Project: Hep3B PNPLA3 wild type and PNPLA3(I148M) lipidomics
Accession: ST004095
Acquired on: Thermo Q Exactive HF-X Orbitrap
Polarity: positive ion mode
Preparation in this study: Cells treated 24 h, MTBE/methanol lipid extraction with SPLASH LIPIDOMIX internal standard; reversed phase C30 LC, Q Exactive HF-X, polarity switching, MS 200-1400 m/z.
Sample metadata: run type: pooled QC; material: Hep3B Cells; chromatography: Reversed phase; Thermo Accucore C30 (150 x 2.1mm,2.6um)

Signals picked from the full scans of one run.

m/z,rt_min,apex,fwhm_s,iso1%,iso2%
225.7063,20.68,4.5e6,6,-,-
944.8606,20.68,4.3e6,5,53,-
1767.5444,20.68,3.1e6,5,-,-
225.9568,20.68,2.9e6,7,-,-
1785.5833,20.70,7.2e6,5,88,-
911.8188,20.70,6.8e6,6,-,-
895.9249,20.70,6.4e6,6,-,-
225.9504,20.70,3.3e6,7,-,-
886.7937,20.70,2.7e6,6,-,-
214.4403,20.71,6.2e6,15,-,-
219.4473,20.71,2.5e6,5,-,-
302.7941,20.71,2.5e6,13,-,-
219.2019,20.74,3.0e6,7,-,-
219.1960,20.74,2.5e6,7,-,-
219.4525,20.74,2.5e6,5,-,-
302.7891,20.74,2.4e6,11,-,-
858.0883,20.76,7.3e6,5,-,-
214.4457,20.76,6.0e6,7,-,-
870.2493,20.76,5.6e6,6,-,-
932.8306,20.76,4.0e6,11,-,-
844.5672,20.76,3.5e6,6,-,-
1741.5267,20.77,2.3e6,7,-,-
212.9485,20.77,2.2e6,4,-,-
313.3208,20.77,2.1e6,27,-,-
817.8883,20.79,2.8e6,5,-,-
549.4873,20.80,7.7e6,7,-,-
606.5523,20.80,4.2e6,8,-,-
825.8632,20.80,4.1e6,4,-,-
1663.4818,20.80,3.9e6,4,-,-
1715.5105,20.80,3.1e6,5,-,-
1688.4966,20.80,2.8e6,4,123,-
206.1939,20.80,1.9e6,5,-,-
523.4716,20.82,7.2e6,4,-,-
629.5502,20.82,5.7e6,6,45,-
992.8643,20.82,3.9e6,7,-,-
871.7144,20.82,3.1e6,6,-,-
1697.5547,20.83,6.4e6,5,122,82
601.5191,20.83,4.5e6,6,44,-
666.6005,20.83,2.4e6,25,-,-
959.8505,20.83,2.0e6,6,-,-
1671.5360,20.85,2.6e6,3,119,-
1749.5836,20.86,7.2e6,7,120,73
1723.5668,20.86,6.7e6,6,117,67
575.5026,20.86,5.8e6,8,-,-
1775.6017,20.86,4.3e6,10,138,97
897.7297,20.86,2.3e6,6,72,-
1839.6307,20.88,3.4e6,7,105,94
1866.6505,20.88,3.1e6,6,63,-
1865.6450,20.88,1.6e6,5,-,-
482.4046,20.88,1.5e6,16,-,-
655.5652,20.88,1.5e6,10,-,-
985.8184,20.89,6.7e6,4,83,25
1001.7938,20.89,2.6e6,4,-,-
949.7615,20.89,2.2e6,6,-,-
759.6720,20.89,1.4e6,16,-,-
656.5695,20.89,1.2e6,5,-,-
862.7844,20.91,6.3e6,5,62,-
933.7872,20.91,5.7e6,8,84,-
1827.6307,20.91,4.7e6,11,142,107
1853.6480,20.91,4.4e6,10,116,94
1815.6246,20.91,3.8e6,10,121,74
972.8572,20.91,3.4e6,5,66,-
681.5830,20.91,3.3e6,5,39,-
1880.6672,20.91,3.2e6,5,-,-
1030.8796,20.91,2.6e6,8,-,-
937.7612,20.91,2.5e6,5,-,-
975.7759,20.91,1.5e6,5,-,-
540.4467,20.91,1.0e6,13,-,-
944.8526,20.92,7.2e6,13,-,-
959.8022,20.92,5.8e6,5,55,-
1364.2058,20.92,3.9e6,4,-,-
627.5343,20.92,1.4e6,4,-,-
438.3783,20.92,1.1e6,16,-,-
1801.6156,20.94,5.4e6,12,120,80
222.9510,20.94,1.3e6,5,-,-
946.8406,20.95,7.9e6,6,60,24
911.7456,20.95,7.0e6,5,53,29
891.7169,20.95,3.7e6,5,-,-
883.1009,20.95,3.4e6,5,-,-
891.3049,20.95,2.1e6,4,-,-
222.6998,20.95,1.8e6,6,-,-
874.7879,20.95,1.5e6,10,71,-
700.6065,20.95,1.5e6,22,-,-
222.7062,20.95,1.2e6,5,-,-
664.4564,20.95,8.7e5,6,-,-
898.6340,20.97,3.1e6,6,-,-
891.9004,20.97,3.1e6,4,-,-
589.5185,20.97,2.3e6,8,45,-
1589.4178,20.97,1.7e6,5,109,-
836.7690,20.97,1.5e6,5,-,-
282.2787,20.97,1.1e6,17,-,-
1057.9005,20.97,1.0e6,8,-,-
716.6331,20.98,5.6e6,8,51,-
857.4195,20.98,3.2e6,5,-,-
1742.5328,20.98,2.6e6,4,119,84
873.2969,20.98,1.8e6,5,-,-
704.6293,20.98,1.5e6,16,-,-
701.5828,20.98,1.1e6,10,-,-
713.6544,20.98,1.1e6,8,-,-
628.4985,20.98,7.4e5,8,-,-
885.7311,21.00,6.1e6,5,52,20
563.5026,21.00,4.2e6,8,43,-
1717.5289,21.00,4.0e6,4,57,-
872.2766,21.00,3.1e6,5,-,-
865.7051,21.00,3.0e6,4,-,-
1563.4008,21.00,2.9e6,8,109,66
1716.5260,21.00,1.9e6,5,-,-
216.2021,21.00,1.4e6,5,-,-
719.6487,21.00,1.4e6,17,-,-
216.1961,21.00,1.3e6,5,-,-
702.5356,21.00,8.9e5,10,-,-
1685.5532,21.01,7.4e6,4,116,73
963.9056,21.01,1.8e6,20,-,-
1537.3856,21.01,1.4e6,4,70,-
1062.9043,21.01,1.2e6,4,87,-
338.3412,21.01,9.4e5,7,-,-
452.3938,21.01,9.2e5,7,-,-
848.7697,21.01,9.1e5,5,-,-
1011.8328,21.03,3.9e6,5,97,30
1659.5405,21.03,2.8e6,3,-,-
580.5376,21.03,2.1e6,6,-,-
537.4869,21.03,1.9e6,5,-,-
707.6022,21.03,1.7e6,8,55,-
1027.8093,21.03,1.2e6,5,-,-
556.4418,21.03,1.0e6,12,-,-
246.1009,21.03,9.9e5,8,-,-
933.7881,21.04,4.3e6,5,63,-
894.8118,21.04,3.5e6,4,73,-
859.7145,21.04,3.2e6,4,-,-
526.4313,21.04,1.7e6,252,-,-
760.5823,21.04,1.2e6,13,-,-
565.5659,21.04,6.9e5,7,-,-
723.6011,21.06,4.6e6,8,41,-
657.5923,21.06,3.1e6,25,-,-
1036.8888,21.06,2.9e6,5,70,-
1001.7918,21.06,2.7e6,5,-,-
663.4531,21.06,2.1e6,20,59,-
729.6569,21.06,2.0e6,16,-,-
370.3547,21.07,3.5e6,4,-,-
1002.7965,21.07,2.8e6,4,-,-
1059.9117,21.07,1.7e6,4,-,-
725.6866,21.07,1.5e6,17,-,-
419.3151,21.07,1.4e6,13,-,-
384.3255,21.07,1.3e6,11,-,-
985.8790,21.09,3.1e6,20,-,-
994.8778,21.09,2.8e6,4,83,47
964.9085,21.09,1.2e6,14,-,-
1867.6638,21.10,5.9e6,4,119,93
1893.6771,21.10,2.8e6,4,-,-
684.6113,21.10,2.3e6,56,-,-
658.5951,21.10,1.8e6,16,-,-
922.6017,21.12,7.5e6,4,-,-
1849.6204,21.12,7.2e6,4,71,-
972.8933,21.12,4.7e6,4,52,-
232.9650,21.12,2.6e6,5,-,-
913.8166,21.12,2.5e6,6,-,-
496.4208,21.12,1.1e6,7,-,-
939.2060,21.13,7.8e6,5,-,-
204.9587,21.13,5.9e6,4,-,-
923.5901,21.13,5.8e6,3,27,-
940.2207,21.13,5.3e6,5,-,-
204.8472,21.13,4.2e6,4,-,-
971.8788,21.13,4.1e6,5,-,-
214.4443,21.13,4.1e6,8,-,-
232.7143,21.13,3.7e6,6,-,-
204.9647,21.13,3.5e6,4,-,-
232.7072,21.13,3.4e6,5,-,-
205.0702,21.13,3.4e6,4,-,-
967.8789,21.13,2.3e6,15,-,-
232.9582,21.13,2.3e6,5,-,-
941.2383,21.13,2.2e6,4,-,-
202.1797,21.14,3.5e6,4,-,-
1842.6532,21.14,2.1e6,5,-,-
960.8577,21.16,6.9e6,6,64,-
1823.6027,21.16,6.4e6,5,66,-
202.0683,21.16,4.8e6,5,-,-
201.9567,21.16,4.3e6,5,-,-
888.8082,21.16,2.6e6,5,-,-
302.7890,21.16,2.0e6,9,-,-
896.9264,21.17,6.0e6,6,-,-
912.8434,21.17,5.9e6,6,-,-
1797.5943,21.17,5.5e6,5,-,-
913.8586,21.17,4.0e6,4,-,-
897.9184,21.17,3.6e6,5,-,-
946.8729,21.17,3.1e6,6,-,-
226.4610,21.17,2.2e6,5,-,-
914.8846,21.17,1.4e6,10,-,-
925.7633,21.19,3.7e6,5,59,-
226.2037,21.19,3.5e6,6,-,-
226.2102,21.19,2.9e6,7,-,-
668.6164,21.19,2.3e6,28,-,-
226.4547,21.19,2.0e6,5,-,-
1771.5696,21.21,7.1e6,4,59,-
214.4413,21.22,5.6e6,9,-,-
886.4840,21.22,5.2e6,4,-,-
871.2483,21.22,5.0e6,4,67,-
887.4986,21.22,3.5e6,5,-,-
879.6893,21.22,3.0e6,5,-,-
219.7064,21.22,3.0e6,4,-,-
219.9510,21.22,1.9e6,6,-,-
482.4049,21.22,1.7e6,7,-,-
1502.3881,21.24,8.0e6,6,-,-
899.7453,21.24,5.8e6,6,55,-
219.6998,21.24,3.3e6,6,-,-
1528.4062,21.24,2.6e6,8,-,-
302.7927,21.24,1.7e6,6,-,-
1719.5452,21.25,4.8e6,4,-,-
641.6046,21.25,1.4e6,5,-,-
1476.3720,21.26,3.8e6,4,83,-
1694.5297,21.26,2.7e6,3,-,-
213.2023,21.26,1.9e6,4,-,-
614.4833,21.26,1.6e6,28,-,-
908.8248,21.28,7.6e6,4,50,-
1501.3841,21.28,6.3e6,7,-,-
873.7303,21.28,5.8e6,5,63,-
860.1228,21.28,4.6e6,5,-,-
845.5716,21.28,4.5e6,5,-,-
1503.3924,21.28,4.1e6,5,-,-
861.1416,21.28,2.6e6,4,-,-
1753.6130,21.28,2.1e6,4,99,-
607.5647,21.28,1.9e6,4,-,-
213.1962,21.28,1.8e6,5,-,-
1316.2072,21.30,6.6e6,5,55,16
1449.3553,21.30,2.4e6,4,91,-
608.5690,21.30,1.6e6,4,-,-
1780.6344,21.30,9.5e5,6,-,-
1237.1554,21.31,4.6e6,4,81,-
935.8024,21.31,2.9e6,9,69,-
994.8792,21.31,2.7e6,5,71,-
671.5742,21.31,2.5e6,4,50,-
257.2262,21.31,2.3e6,4,-,-
1833.7075,21.31,1.7e6,4,137,-
287.2731,21.31,1.6e6,4,-,-
1912.7580,21.31,1.2e6,5,-,-
824.7687,21.31,1.2e6,20,-,-
229.1949,21.31,1.2e6,4,-,-
219.2105,21.31,1.1e6,4,-,-
1268.1291,21.31,1.1e6,4,111,-
233.2261,21.31,9.0e5,4,-,-
912.8370,21.31,7.5e5,7,-,-
261.2573,21.31,6.7e5,4,-,-
1859.7251,21.33,3.5e6,4,157,88
614.5867,21.33,3.2e6,4,54,-
1195.1163,21.33,2.5e6,4,-,-
243.2107,21.33,2.4e6,4,-,-
680.4806,21.33,1.9e6,17,-,-
1887.7454,21.33,1.6e6,4,-,-
1216.0965,21.33,1.6e6,4,-,-
1885.7401,21.33,1.5e6,8,-,-
259.2418,21.33,1.4e6,5,-,-
986.8860,21.33,1.3e6,9,-,-
215.1794,21.33,1.3e6,4,-,-
723.5100,21.33,9.5e5,14,-,-
247.2416,21.33,9.2e5,4,-,-
600.4675,21.33,8.7e5,14,-,-
537.5352,21.33,8.3e5,17,-,-
203.1793,21.33,8.3e5,5,-,-
452.3940,21.33,8.0e5,15,-,-
649.5920,21.33,6.8e5,4,-,-
968.8641,21.34,4.0e6,6,73,-
1341.2188,21.34,3.3e6,6,109,58
697.5891,21.34,3.3e6,4,39,-
916.8313,21.34,3.1e6,6,64,-
383.3670,21.34,2.1e6,4,-,-
954.8481,21.34,1.5e6,5,74,-
313.1432,21.34,1.0e6,12,-,-
1541.4158,21.34,6.5e5,8,-,-
949.8182,21.35,4.2e6,5,64,32
746.6584,21.35,3.8e6,37,-,-
987.8336,21.35,2.6e6,7,70,-
645.5810,21.35,2.3e6,5,47,-
965.7932,21.35,1.5e6,4,52,-
1000.8948,21.35,1.4e6,10,81,-
383.3306,21.35,1.4e6,6,-,-
1251.1718,21.35,1.4e6,4,-,-
420.3182,21.35,7.5e5,7,-,-
888.8365,21.35,7.1e5,4,-,-
723.6017,21.37,5.8e6,15,-,-
971.8818,21.37,5.7e6,12,-,-
1367.2342,21.37,2.3e6,6,92,56
617.5503,21.37,1.3e6,7,-,-
973.8873,21.37,9.6e5,8,-,-
1567.4317,21.37,8.6e5,7,-,-
1304.2055,21.37,6.3e5,8,-,-
977.7937,21.37,6.2e5,5,-,-
790.5886,21.37,5.8e5,12,-,-
902.8174,21.38,6.4e6,6,54,-
890.8166,21.38,5.0e6,4,61,-
876.8016,21.38,4.9e6,9,58,-
939.7779,21.38,4.1e6,6,71,36
974.8723,21.38,3.8e6,6,69,29
850.7847,21.38,2.3e6,16,60,-
961.8173,21.38,2.2e6,9,78,-
1819.6641,21.38,1.4e6,5,114,89
848.7700,21.38,1.2e6,10,-,-
589.5550,21.38,1.1e6,5,-,-
874.7838,21.38,1.0e6,12,-,-
663.6391,21.38,9.8e5,12,-,-
875.7894,21.38,9.5e5,8,-,-
822.7544,21.38,9.1e5,13,-,-
927.0446,21.38,8.7e5,5,-,-
725.6083,21.38,7.3e5,12,-,-
1003.8104,21.38,6.9e5,5,-,-
928.0619,21.38,6.9e5,4,-,-
911.7494,21.38,6.0e5,6,-,-
615.4869,21.38,5.8e5,12,-,-
1051.9126,21.38,5.8e5,11,-,-
862.8215,21.40,4.1e6,5,65,-
1420.2682,21.40,1.5e6,4,61,-
1393.2492,21.40,1.5e6,4,100,-
1619.4636,21.40,1.2e6,4,94,62
1858.6832,21.40,7.0e5,7,-,-
910.7600,21.40,5.8e5,5,-,-
786.5991,21.40,5.8e5,11,-,-
619.5657,21.41,5.8e6,6,40,12
942.8487,21.41,2.3e6,6,64,-
1793.6481,21.41,2.0e6,5,165,95
1593.4474,21.41,1.3e6,5,107,71
1568.4361,21.41,8.9e5,6,-,-
546.2846,21.41,6.5e5,11,-,-
743.6776,21.41,6.3e5,8,-,-
591.5345,21.43,3.8e6,7,37,-
1767.6318,21.43,2.9e6,4,101,60
864.7976,21.43,1.7e6,5,80,-
739.5738,21.43,7.3e5,10,-,-
246.2426,21.43,6.4e5,10,-,-
1542.4197,21.43,6.0e5,7,-,-
970.8791,21.44,7.0e6,12,-,-
948.8575,21.44,5.2e6,5,71,19
913.7621,21.44,5.1e6,5,58,25
836.8060,21.44,3.8e6,5,62,18
996.8942,21.44,2.8e6,9,76,-
1060.9264,21.44,2.6e6,6,91,35
563.5395,21.44,1.7e6,5,33,-
900.6844,21.44,1.3e6,4,-,-
885.0827,21.44,1.2e6,4,-,-
730.6589,21.44,1.0e6,13,-,-
1039.8648,21.44,1.0e6,7,77,-
217.1046,21.44,9.4e5,16,-,-
726.6907,21.44,9.1e5,18,-,-
886.0749,21.44,7.9e5,4,-,-
223.2042,21.44,6.7e5,5,-,-
1303.2019,21.44,5.9e5,10,-,-
403.2324,21.44,5.5e5,13,-,-
593.5500,21.46,4.6e6,5,46,7
747.6624,21.46,1.3e6,10,-,-
707.6056,21.46,1.3e6,14,-,-
338.3415,21.46,1.2e6,28,-,-
1014.8514,21.46,1.1e6,6,-,-
1741.6156,21.46,1.1e6,4,119,-
504.0407,21.46,8.8e5,12,-,-
367.3358,21.46,8.5e5,12,-,-
1330.2214,21.46,6.6e5,8,60,-
1305.2128,21.46,5.6e5,4,-,-
565.5186,21.47,2.3e6,5,46,-
887.7468,21.47,2.2e6,6,74,-
1266.1952,21.47,2.0e6,4,-,-
923.8475,21.47,1.8e6,4,-,-
381.3516,21.47,1.1e6,5,-,-
234.0971,21.47,9.4e5,14,-,-
271.1514,21.47,8.6e5,9,-,-
1022.9114,21.47,7.8e5,4,-,-
680.6359,21.47,7.7e5,5,-,-
756.6647,21.47,7.2e5,4,-,-
1355.2331,21.47,6.6e5,7,109,-
1291.2033,21.49,6.8e6,4,104,48
980.8642,21.49,3.2e6,5,88,-
654.6183,21.49,3.2e6,4,52,-
658.5100,21.49,1.3e6,223,-,-
749.6207,21.50,5.6e6,5,72,14
1595.4612,21.50,1.3e6,4,-,-
211.1327,21.50,6.5e5,15,-,-
989.8471,21.52,1.8e6,6,-,-
257.2262,21.52,1.4e6,5,-,-
702.5358,21.52,1.2e6,16,-,-
1407.2679,21.52,9.9e5,4,-,-
287.2731,21.52,9.6e5,5,-,-
204.0979,21.52,9.2e5,12,-,-
203.1793,21.52,6.5e5,4,-,-
302.7936,21.52,6.4e5,4,-,-
631.5655,21.54,7.8e6,8,52,-
979.8086,21.54,6.7e6,5,77,26
683.6079,21.54,4.4e6,35,-,-
950.2642,21.54,3.3e6,5,-,-
1000.9257,21.54,3.1e6,5,67,-
999.9099,21.54,2.3e6,5,-,-
968.6322,21.54,2.0e6,5,-,-
727.6383,21.54,1.7e6,4,63,-
239.7224,21.54,1.5e6,7,-,-
717.6139,21.54,1.1e6,27,-,-
215.1793,21.54,9.7e5,5,-,-
708.6090,21.54,6.3e5,7,-,-
1925.7405,21.55,2.3e6,4,-,-
239.7149,21.55,1.8e6,5,-,-
941.8529,21.55,1.5e6,5,-,-
239.9662,21.55,1.3e6,5,-,-
1692.4753,21.55,1.3e6,4,-,-
243.2107,21.55,1.3e6,6,-,-
239.9730,21.55,1.0e6,5,-,-
686.6579,21.55,1.0e6,5,-,-
